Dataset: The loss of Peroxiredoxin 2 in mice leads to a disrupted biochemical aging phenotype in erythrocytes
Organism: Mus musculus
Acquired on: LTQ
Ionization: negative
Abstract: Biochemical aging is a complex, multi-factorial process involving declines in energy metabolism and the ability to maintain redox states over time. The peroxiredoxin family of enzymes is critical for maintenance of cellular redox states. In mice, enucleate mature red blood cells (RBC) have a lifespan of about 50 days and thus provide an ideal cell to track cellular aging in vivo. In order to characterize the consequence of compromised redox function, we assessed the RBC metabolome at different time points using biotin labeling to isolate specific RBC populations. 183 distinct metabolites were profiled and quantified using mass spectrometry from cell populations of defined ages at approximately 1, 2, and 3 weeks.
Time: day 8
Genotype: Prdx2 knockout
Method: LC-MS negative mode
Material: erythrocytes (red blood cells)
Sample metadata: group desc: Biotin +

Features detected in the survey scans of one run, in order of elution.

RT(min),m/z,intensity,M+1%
6.29,830.4,1.3e4,-
6.29,377.1,3.7e3,-
6.29,488.5,1.4e3,-
6.30,877.0,2.9e3,-
6.30,406.6,2.6e3,-
6.30,106.0,1.2e4,-
6.30,395.7,3.4e3,-
6.30,354.6,3.2e3,-
6.30,237.0,3.1e3,-
6.30,376.6,2.6e3,-
6.30,358.8,2.4e3,-
6.30,336.1,2.1e3,-
6.30,450.9,1.9e3,-
6.30,842.0,1.5e3,-
6.31,440.6,8.1e3,-
6.31,482.7,2.5e3,-
6.31,321.8,2.1e3,-
6.31,370.1,2.1e3,-
6.32,250.6,9.3e3,-
6.32,100.2,6.9e3,-
6.32,357.6,3.0e3,-
6.32,377.7,2.8e3,-
6.32,337.3,2.8e3,-
6.32,476.3,2.7e3,-
6.32,501.6,2.6e3,-
6.32,489.1,2.6e3,-
6.32,500.4,2.3e3,-
6.32,448.9,1.7e3,-
6.32,272.4,4.8e3,-
6.32,315.2,4.0e3,-
6.32,323.2,4.0e3,-
6.32,583.0,3.1e3,-
6.32,524.5,3.0e3,-
6.32,387.8,2.9e3,-
6.32,393.7,2.6e3,-
6.32,443.5,2.2e3,-
6.32,453.7,1.7e3,-
6.32,606.3,1.4e3,-
6.32,535.0,1.3e3,-
6.33,147.2,1.0e4,-
6.33,400.8,7.9e3,-
6.33,334.5,7.4e3,-
6.33,379.1,5.7e3,-
6.33,345.6,4.2e3,-
6.33,384.5,3.0e3,-
6.33,380.3,2.8e3,-
6.33,355.4,2.5e3,-
6.33,636.3,2.3e3,-
6.33,451.7,2.1e3,-
6.33,480.9,2.0e3,-
6.33,470.7,1.8e3,-
6.33,449.5,1.7e3,-
6.33,324.3,1.7e3,-
6.33,590.6,1.5e3,-
6.33,492.8,1.4e3,-
6.33,727.4,1.3e3,-
6.34,136.1,1.4e4,-
6.34,244.1,8.5e3,-
6.34,356.7,7.7e3,-
6.34,118.2,7.6e3,-
6.34,312.5,5.5e3,-
6.34,398.5,4.8e3,-
6.34,512.7,4.7e3,-
6.34,371.0,3.7e3,-
6.34,274.2,3.6e3,-
6.34,305.3,3.2e3,-
6.34,110.2,3.2e3,-
6.34,289.2,3.1e3,-
6.34,362.4,3.1e3,-
6.34,478.9,3.1e3,-
6.34,375.8,3.1e3,-
6.34,564.6,2.7e3,-
6.34,262.8,2.6e3,-
6.34,394.7,2.6e3,-
6.34,434.6,2.5e3,-
6.34,261.7,2.3e3,-
6.34,483.9,2.1e3,-
6.34,490.1,1.6e3,-
6.34,467.3,1.6e3,-
6.34,866.6,1.5e3,-
6.34,561.7,1.5e3,-
6.35,399.7,4.4e3,-
6.35,413.6,4.2e3,-
6.35,471.4,2.7e3,-
6.35,407.5,2.6e3,-
6.35,522.2,2.5e3,-
6.35,532.4,2.4e3,-
6.35,421.9,2.4e3,-
6.35,586.7,1.7e3,-
6.35,349.7,1.6e3,-
6.35,510.7,1.5e3,-
6.35,399.3,7.7e3,-
6.35,111.2,6.3e3,-
6.35,439.9,4.2e3,-
6.35,350.2,2.8e3,-
6.35,493.2,2.5e3,-
6.35,348.1,2.4e3,-
6.35,467.8,2.3e3,-
6.35,484.7,2.3e3,-
6.35,408.6,2.2e3,-
6.35,389.9,1.9e3,-
6.35,485.8,1.8e3,-
6.35,546.4,1.5e3,-
6.35,673.7,1.4e3,-
6.36,344.9,3.5e3,-
6.36,456.5,3.2e3,-
6.36,436.9,2.9e3,-
6.36,346.9,2.6e3,-
6.36,628.8,2.3e3,-
6.36,670.5,2.0e3,-
6.36,776.4,1.9e3,-
6.36,657.5,1.7e3,67
6.36,546.8,1.5e3,-
6.37,189.3,1.1e4,-
6.37,329.5,6.6e3,-
6.37,274.7,5.4e3,-
6.37,260.0,4.0e3,-
6.37,396.2,3.1e3,-
6.37,433.2,2.5e3,-
6.37,463.6,1.9e3,-
6.37,597.8,1.5e3,-
6.37,642.9,1.4e3,-
6.37,378.1,4.7e3,-
6.37,379.5,4.2e3,-
6.37,192.2,4.0e3,-
6.37,418.8,2.8e3,-
6.37,361.1,2.2e3,-
6.37,517.5,2.2e3,-
6.37,497.1,2.1e3,-
6.37,544.6,2.0e3,-
6.37,385.6,2.0e3,-
6.37,557.2,1.3e3,-
6.38,315.6,6.5e3,-
6.38,398.8,5.1e3,-
6.38,460.5,3.9e3,-
6.38,324.7,3.5e3,-
6.38,351.1,3.4e3,-
6.38,412.5,3.2e3,-
6.38,462.3,3.1e3,-
6.38,397.2,2.6e3,-
6.38,613.0,2.4e3,-
6.38,386.7,2.3e3,-
6.38,402.9,2.2e3,-
6.38,310.4,2.1e3,-
6.38,491.8,2.0e3,-
6.38,391.2,2.0e3,-
6.38,535.7,1.9e3,-
6.38,572.8,1.9e3,-
6.38,262.2,1.8e3,-
6.38,530.9,1.7e3,-
6.38,475.8,1.7e3,-
6.38,612.0,1.5e3,-
6.38,540.5,1.4e3,-
6.38,568.3,1.4e3,-
6.39,273.2,4.3e3,-
6.39,442.9,3.6e3,-
6.39,374.0,3.4e3,-
6.39,372.0,3.1e3,-
6.39,428.6,2.7e3,-
6.39,442.1,2.5e3,-
6.39,261.0,2.3e3,-
6.39,275.8,1.8e3,-
6.39,542.6,1.6e3,-
6.39,197.1,6.8e3,-
6.39,264.5,3.7e3,-
6.39,461.1,2.7e3,-
6.39,481.6,2.5e3,-
6.39,605.5,2.4e3,-
6.39,480.4,2.1e3,-
6.39,502.9,2.0e3,-
6.39,447.9,2.0e3,-
6.39,404.7,1.9e3,-
6.39,402.2,1.9e3,-
6.39,586.3,1.8e3,-
6.39,360.4,1.8e3,-
6.39,323.5,1.7e3,-
6.39,358.4,1.6e3,-
6.39,515.0,1.5e3,-
6.39,477.6,1.5e3,-
6.39,465.9,1.4e3,-
6.39,292.1,1.4e3,-
6.40,432.7,2.5e3,-
6.40,384.6,2.4e3,-
6.40,443.3,2.1e3,-
6.40,498.4,2.1e3,-
6.40,525.2,2.0e3,-
6.40,348.4,2.0e3,-
6.40,336.5,1.8e3,-
6.40,502.0,1.4e3,-
6.40,879.6,1.3e3,-
6.41,343.5,3.0e3,-
6.41,499.4,2.9e3,-
6.41,425.3,2.1e3,-
6.41,430.0,2.0e3,-
6.41,408.9,1.8e3,-
6.41,508.4,1.4e3,-
6.41,501.1,1.3e3,-
6.42,414.4,3.4e3,-
6.42,445.4,3.0e3,-
6.42,426.7,3.0e3,-
